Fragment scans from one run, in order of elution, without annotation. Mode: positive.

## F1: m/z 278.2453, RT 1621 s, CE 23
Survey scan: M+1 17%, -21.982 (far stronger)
# s, above 50% of base peak
278.2454
# m, 15-50%
202.0783
# w, below 15%
228.9698	252.8015

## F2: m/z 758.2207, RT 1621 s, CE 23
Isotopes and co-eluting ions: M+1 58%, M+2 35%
# s, above 50% of base peak
299.0611	429.0878	355.0700	503.1061
# m, 15-50%
281.0505	415.0348	359.0280	221.0839	184.0733	239.0949
# w, below 15%
341.0174	149.0452	295.1029	225.0431	80.9479	758.2192	262.1926	228.9614	203.0809	369.1236	245.7483	167.0557	201.9382	135.9907	509.6604	188.2159

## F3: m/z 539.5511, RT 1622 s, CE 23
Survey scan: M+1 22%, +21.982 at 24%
# s, above 50% of base peak
202.0774
# w, below 15%
95.9308	506.4948	313.1087	203.0832	430.2107	400.9855

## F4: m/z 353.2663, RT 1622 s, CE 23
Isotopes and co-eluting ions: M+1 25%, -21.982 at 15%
# s, above 50% of base peak
353.2664
# w, below 15%
202.0781	98.8705	111.0996	323.0614	106.1111	193.2033	185.0030

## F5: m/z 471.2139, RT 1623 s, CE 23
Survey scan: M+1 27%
# s, above 50% of base peak
471.2139
# w, below 15%
219.1245	162.2128	240.9549

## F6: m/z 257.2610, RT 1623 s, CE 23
# s, above 50% of base peak
202.0779

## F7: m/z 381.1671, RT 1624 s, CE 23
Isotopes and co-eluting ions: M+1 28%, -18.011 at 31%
# s, above 50% of base peak
381.1671
# w, below 15%
228.9623	106.9608	244.7977	318.3288

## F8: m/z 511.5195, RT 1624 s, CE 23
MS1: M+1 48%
# s, above 50% of base peak
56.0870	89.0599	152.8234	175.1758	121.9241

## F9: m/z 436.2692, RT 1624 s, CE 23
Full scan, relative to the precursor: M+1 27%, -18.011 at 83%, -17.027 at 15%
# s, above 50% of base peak
148.8891	147.5959	138.0865	60.2785	83.8867	120.7276	50.7449

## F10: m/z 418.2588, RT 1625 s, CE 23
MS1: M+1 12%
# s, above 50% of base peak
59.9860	228.9666	116.9298	232.7817	104.1357

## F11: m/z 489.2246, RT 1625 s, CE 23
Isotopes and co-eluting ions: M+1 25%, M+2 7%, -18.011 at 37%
# s, above 50% of base peak
489.2251
# w, below 15%
400.9866	228.9698	276.9108	230.7953	144.0875	69.9832	261.0298	105.9489	410.8433

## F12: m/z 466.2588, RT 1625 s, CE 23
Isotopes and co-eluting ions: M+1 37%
# s, above 50% of base peak
398.8960	95.0390	458.4952	172.2198	169.9256	304.2057	316.0116	257.1997

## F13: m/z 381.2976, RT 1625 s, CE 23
# s, above 50% of base peak
381.2979
# w, below 15%
107.9378	240.2988	196.8293	303.7726	115.8740

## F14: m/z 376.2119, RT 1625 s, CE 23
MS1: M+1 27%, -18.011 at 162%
# s, above 50% of base peak
202.0894	88.9782	228.9683	376.2135	77.0229	87.1100
# m, 15-50%
169.1467	83.9074	205.8746	289.8083	278.0572

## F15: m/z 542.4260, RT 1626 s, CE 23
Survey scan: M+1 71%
# s, above 50% of base peak
89.0599	133.0860	202.0659	525.3986
# m, 15-50%
107.1368	78.9628

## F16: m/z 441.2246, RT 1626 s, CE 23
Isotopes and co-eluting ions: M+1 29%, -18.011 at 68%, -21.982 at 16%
# s, above 50% of base peak
441.2244
# w, below 15%
202.0659	95.0005	83.0761	300.1501	50.0274	118.9704	227.0516	311.0338	113.9195	164.1414	163.8652

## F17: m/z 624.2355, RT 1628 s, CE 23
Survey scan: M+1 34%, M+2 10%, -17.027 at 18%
# s, above 50% of base peak
228.9670	106.0824	479.8093	177.7839	207.1390	83.0357	97.0502	435.0613	326.4027

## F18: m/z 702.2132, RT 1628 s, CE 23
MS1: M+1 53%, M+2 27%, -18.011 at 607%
# s, above 50% of base peak
228.9688	229.7664	628.8295	91.9331	92.9797	529.2083	406.1877	269.1054	262.3314	507.0731	404.0687	519.0649

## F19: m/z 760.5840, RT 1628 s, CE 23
# s, above 50% of base peak
184.0732
# m, 15-50%
299.0616	431.0869	301.0590	505.1071	760.5827	300.0626	417.0357	430.0910
# w, below 15%
281.0516	429.0888	221.0851	504.1085	356.0712	361.0266	357.0681	416.0366	415.0380	341.0186	355.0701	282.0518	503.1073	360.0286	359.0282	225.0419	202.0892	88.9785	405.3764	506.1066	314.3903	149.0445	505.2602	81.0294	294.2993

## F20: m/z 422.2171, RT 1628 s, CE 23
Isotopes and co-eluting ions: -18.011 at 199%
# s, above 50% of base peak
214.0480	383.3903	353.9301	391.3561	334.0725	85.9728

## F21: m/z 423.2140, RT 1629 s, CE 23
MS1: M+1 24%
# s, above 50% of base peak
423.2140
# w, below 15%
228.9705	228.9585	355.1178	191.9727	363.0510	133.9215	225.9959

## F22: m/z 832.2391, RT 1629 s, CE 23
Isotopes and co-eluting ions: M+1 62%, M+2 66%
# s, above 50% of base peak
355.0693
# m, 15-50%
299.0621	239.0950	221.0852
# w, below 15%
359.0293	281.0518	503.1055	429.0873	415.0367	751.5413	484.9404	395.1669	750.8195	295.1021	313.1379	195.9846

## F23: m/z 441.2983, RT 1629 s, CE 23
# s, above 50% of base peak
441.2972
# w, below 15%
363.7605	391.9063	288.1480

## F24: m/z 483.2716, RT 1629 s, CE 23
# s, above 50% of base peak
428.2878	202.0893
# m, 15-50%
158.0121	344.2351	467.3564	276.3060	316.0507	372.4330	191.0789	315.0735	133.0858	397.4899	120.8506	60.0392

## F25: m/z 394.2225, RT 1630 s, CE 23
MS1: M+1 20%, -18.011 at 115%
# s, above 50% of base peak
202.0894	88.9782	89.0241	303.9133
# m, 15-50%
163.0534	304.7383	97.0072

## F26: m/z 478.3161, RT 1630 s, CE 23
# s, above 50% of base peak
461.1614	238.8740	92.0268	90.9769	357.0278

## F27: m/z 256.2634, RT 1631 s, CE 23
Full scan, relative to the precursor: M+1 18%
# s, above 50% of base peak
256.2632

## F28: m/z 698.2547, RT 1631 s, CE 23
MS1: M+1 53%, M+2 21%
# s, above 50% of base peak
644.9985	140.1581	118.8457	380.9448	191.8333	112.8687

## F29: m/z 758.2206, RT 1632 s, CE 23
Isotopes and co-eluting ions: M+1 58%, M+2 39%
# s, above 50% of base peak
299.0617	429.0886	503.1076
# m, 15-50%
355.0702	415.0370	281.0509	359.0283	239.0952	221.0845
# w, below 15%
184.0739	341.0173	295.1035	149.0453	225.0438	299.0818	758.2205	167.0554	228.9686	292.1850	84.9292	256.7301	131.8268

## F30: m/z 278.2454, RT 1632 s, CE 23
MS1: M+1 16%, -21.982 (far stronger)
# s, above 50% of base peak
278.2452
# w, below 15%
106.8487	123.9476

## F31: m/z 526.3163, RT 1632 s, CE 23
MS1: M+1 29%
# s, above 50% of base peak
441.2238	88.9652	318.6908	458.1425	383.8089	98.0159	87.9526	159.9392

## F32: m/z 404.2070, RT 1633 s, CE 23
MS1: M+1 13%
# s, above 50% of base peak
88.9784	228.9627	119.9589	226.0553	147.9026	163.1785

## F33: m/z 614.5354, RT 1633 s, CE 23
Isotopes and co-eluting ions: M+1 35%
# s, above 50% of base peak
202.0894	357.0679	228.9709	584.7748	280.9802
# m, 15-50%
203.0709

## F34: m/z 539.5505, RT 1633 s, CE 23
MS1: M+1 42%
# s, above 50% of base peak
228.9716	202.0892
# m, 15-50%
333.1625	162.8866	87.9987	284.8235	172.0764

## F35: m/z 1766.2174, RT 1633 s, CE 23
# s, above 50% of base peak
202.0893	244.7693	1288.5001	814.1600	1282.3916	422.9520	214.6643	228.9640	197.5265	617.1028

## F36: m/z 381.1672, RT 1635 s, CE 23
# s, above 50% of base peak
381.1671
# w, below 15%
228.9659	359.9073	158.0947	362.2241

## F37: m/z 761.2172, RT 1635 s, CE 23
# s, above 50% of base peak
184.0733
# w, below 15%
299.0619	301.0593	300.0617	202.0892	361.0273	506.1080	416.0367	356.0706	431.0859	281.0500	491.8076	107.9671	214.1216	264.0554	253.7261	185.0766	228.9594

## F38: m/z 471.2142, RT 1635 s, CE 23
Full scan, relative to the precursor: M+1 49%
# s, above 50% of base peak
471.2144
# w, below 15%
202.0892	405.3204	237.1333	62.0466

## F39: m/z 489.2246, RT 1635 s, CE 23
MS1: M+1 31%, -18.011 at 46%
# s, above 50% of base peak
489.2251
# w, below 15%
433.2507	377.1871	474.8814	80.9477	228.9663	287.3132	88.0069	422.0460	222.1443

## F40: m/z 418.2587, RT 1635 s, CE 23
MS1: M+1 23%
# s, above 50% of base peak
228.9645
# m, 15-50%
307.8171	228.1714	74.8908

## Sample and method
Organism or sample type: Homo sapiens
Instrument: Thermo Orbitrap Exploris 240
Treatment: mock infection
Strain: HFF-hTERT fibroblasts
Time: 24 hours post infection
Material: cultured fibroblast cells
Sample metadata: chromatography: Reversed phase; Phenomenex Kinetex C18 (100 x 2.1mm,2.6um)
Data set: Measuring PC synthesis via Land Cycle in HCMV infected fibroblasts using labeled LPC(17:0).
